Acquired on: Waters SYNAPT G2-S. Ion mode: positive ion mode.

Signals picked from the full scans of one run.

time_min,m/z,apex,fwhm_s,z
4.40,259.092,5.5e2,5,-
4.40,130.049,5.4e2,3,-
4.42,189.123,2.8e3,4,-
4.42,156.102,2.8e3,5,-
4.42,242.099,2.7e3,4,-
4.42,261.144,2.1e3,5,-
4.42,130.086,2.0e3,4,-
4.42,243.134,1.9e3,4,-
4.42,199.108,1.4e3,4,-
4.42,175.108,1.2e3,4,-
4.42,228.097,1.1e3,4,-
4.42,194.067,9.8e2,4,-
4.42,179.070,9.8e2,5,-
4.42,144.065,8.1e2,4,-
4.42,207.137,7.8e2,6,-
4.42,158.081,7.8e2,4,-
4.42,124.075,7.7e2,6,-
4.42,289.139,7.6e2,4,-
4.42,171.113,7.6e2,4,-
4.42,283.124,7.4e2,6,-
4.42,224.112,7.0e2,5,-
4.42,297.143,6.8e2,10,-
4.42,129.102,6.8e2,5,-
4.42,366.117,6.4e2,5,-
4.42,190.050,6.3e2,4,-
4.42,127.039,6.3e2,5,-
4.42,174.091,6.1e2,4,-
4.42,190.086,6.0e2,8,-
4.42,259.164,6.0e2,4,-
4.44,218.138,2.8e3,7,1
4.44,206.102,2.6e3,5,-
4.44,126.022,2.5e3,6,-
4.44,378.084,1.6e3,5,-
4.44,125.071,1.6e3,5,-
4.44,154.050,9.3e2,4,-
4.44,846.253,9.2e2,5,1
4.44,239.099,9.2e2,8,-
4.44,188.091,8.9e2,5,-
4.44,242.011,8.0e2,4,-
4.44,698.213,7.6e2,3,1
4.44,170.081,6.9e2,6,-
4.44,116.071,5.3e2,5,-
4.46,183.043,1.4e3,4,-
4.46,168.149,1.3e3,4,-
4.46,191.118,1.3e3,3,-
4.46,772.231,8.5e2,4,1
4.47,114.091,2.7e3,4,-
4.47,553.292,8.1e2,5,-
4.49,514.533,2.5e3,16,1
4.49,137.059,1.0e3,10,-
4.49,610.181,8.5e2,13,-
4.49,760.217,8.2e2,23,1
4.49,834.238,7.3e2,13,1
4.49,211.144,4.9e2,6,-
4.51,240.268,1.4e3,14,1
4.51,685.202,1.1e3,12,-
4.51,832.242,6.7e2,10,-
4.51,192.032,6.0e2,10,-
4.51,183.112,5.1e2,19,-
4.52,268.299,1.1e3,14,-
4.52,305.302,9.5e2,24,-
4.52,305.185,5.2e2,11,-
4.54,458.470,2.3e3,26,1
4.54,206.117,1.2e3,6,-
4.54,254.149,1.0e3,8,-
4.54,550.626,6.7e2,9,-
4.54,210.043,6.4e2,9,-
4.56,260.149,2.6e3,7,1
4.56,334.337,1.5e3,23,-
4.56,239.138,1.2e3,6,-
4.56,210.112,6.0e2,5,-
4.56,186.112,5.2e2,5,-
4.58,486.501,1.5e3,26,1
4.58,133.075,1.5e3,10,-
4.58,832.237,9.8e2,14,1
4.58,120.044,7.6e2,11,-
4.58,760.228,5.2e2,8,-
4.60,388.392,5.3e2,15,-
4.62,297.084,1.7e3,7,1
4.62,284.331,1.1e3,15,-
4.62,136.039,9.3e2,11,-
4.62,133.031,8.7e2,7,-
4.62,615.402,6.4e2,13,-
4.62,152.070,5.8e2,7,-
4.62,138.295,5.4e2,4,-
4.62,275.103,5.2e2,6,-
4.64,226.155,2.1e3,4,-
4.64,209.128,1.7e3,4,-
4.64,225.123,1.0e3,4,-
4.64,313.057,8.7e2,9,-
4.64,550.628,6.4e2,11,-
4.66,259.118,2.4e3,3,-
4.66,182.058,2.2e3,5,-
4.66,338.934,5.5e2,5,-
4.66,779.148,5.1e2,6,1
4.67,178.873,1.4e3,7,-
4.67,231.944,1.1e3,4,-
4.69,617.876,2.8e3,7,1
4.69,421.922,2.0e3,6,-
4.69,316.919,1.9e3,7,-
4.69,512.873,1.8e3,8,-
4.69,666.758,1.6e3,9,-
4.69,323.946,1.5e3,6,1
4.69,392.905,1.3e3,6,-
4.69,414.896,1.2e3,6,-
4.69,806.805,1.1e3,4,-
4.69,218.943,9.8e2,7,-
4.69,602.777,9.4e2,5,-
4.69,514.871,9.2e2,4,-
4.69,423.921,8.6e2,5,-
4.69,519.900,8.0e2,7,-
4.69,570.781,7.9e2,6,-
4.69,470.805,7.7e2,14,-
4.69,372.828,7.4e2,7,-
4.69,662.787,6.6e2,4,-
4.69,808.801,6.5e2,7,-
4.69,266.019,5.7e2,4,-
4.69,719.852,5.3e2,6,-
4.71,229.155,2.2e3,4,-
4.71,764.735,2.0e3,6,-
4.71,610.849,1.8e3,7,1
4.71,451.112,1.8e3,6,1
4.71,668.756,1.0e3,10,-
4.71,504.801,7.9e2,9,-
4.71,506.797,7.6e2,6,-
4.71,813.828,7.4e2,6,1
4.71,413.157,5.9e2,4,-
4.71,721.827,5.4e2,6,-
4.72,766.734,1.1e3,9,-
4.72,568.781,9.4e2,8,-
4.72,604.775,8.5e2,14,-
4.72,612.807,7.1e2,12,-
4.74,798.727,7.9e2,9,-
4.74,514.830,6.8e2,12,-
4.74,800.726,6.0e2,12,-
4.78,140.936,8.6e2,9,-
4.81,806.795,4.9e2,10,-
4.83,346.877,9.6e2,6,-
4.84,238.913,2.3e3,12,-
4.87,695.810,2.8e3,4,-
4.87,597.837,1.4e3,6,-
4.87,793.792,5.9e2,4,-
4.89,758.807,2.6e3,7,-
4.89,560.856,2.1e3,3,-
4.89,462.879,2.0e3,4,-
4.89,392.905,1.3e3,6,-
4.89,293.029,1.3e3,15,-
4.89,509.021,1.0e3,4,-
4.91,625.848,1.8e3,4,-
4.91,471.066,1.8e3,7,-
4.91,225.123,1.2e3,5,-
4.91,368.898,1.1e3,5,-
4.91,627.845,7.3e2,4,-
4.91,464.878,6.7e2,5,-
4.91,694.835,5.3e2,6,-
4.92,257.080,2.5e3,7,-
4.92,186.052,8.5e2,5,-
4.92,788.820,6.5e2,4,-
4.92,255.133,5.7e2,4,-
4.94,282.066,1.7e3,5,-
4.94,267.110,1.5e3,9,1
4.94,451.960,9.9e2,16,-
4.94,780.146,9.0e2,22,-
4.94,144.047,5.5e2,9,-
4.94,307.044,5.2e2,6,-
4.94,439.170,5.2e2,9,-
4.96,326.946,1.2e3,12,-
4.96,288.989,7.3e2,8,-
4.96,652.885,7.3e2,10,-
4.96,576.977,6.3e2,9,-
4.96,815.858,5.1e2,8,-
4.98,458.470,1.6e3,28,-
4.98,489.914,1.0e3,14,-
4.98,284.330,8.4e2,23,1
4.98,674.869,8.3e2,7,-
4.98,614.929,6.7e2,7,-
4.98,701.988,6.4e2,13,-
4.98,273.075,6.2e2,6,-
4.99,348.929,1.4e3,14,-
4.99,779.147,1.3e3,23,1
4.99,511.898,1.1e3,10,-
4.99,146.117,6.8e2,5,-
5.01,458.176,9.8e2,9,1
5.01,182.079,9.1e2,9,-
5.01,240.158,6.1e2,5,-
5.03,514.532,1.6e3,27,-
5.03,705.128,7.7e2,13,1
5.03,171.075,6.3e2,6,-
5.04,239.138,1.5e3,5,1
5.04,137.071,9.7e2,14,-
5.06,330.058,1.0e3,13,1
5.06,199.107,8.8e2,5,-
5.06,459.473,6.1e2,24,-
5.06,294.178,5.1e2,8,-
5.08,215.117,5.5e2,7,-
5.08,272.196,5.0e2,7,-
5.10,148.096,1.1e3,8,-
5.10,433.112,8.1e2,5,-
5.10,760.217,5.2e2,18,-
5.11,240.268,1.2e3,26,1
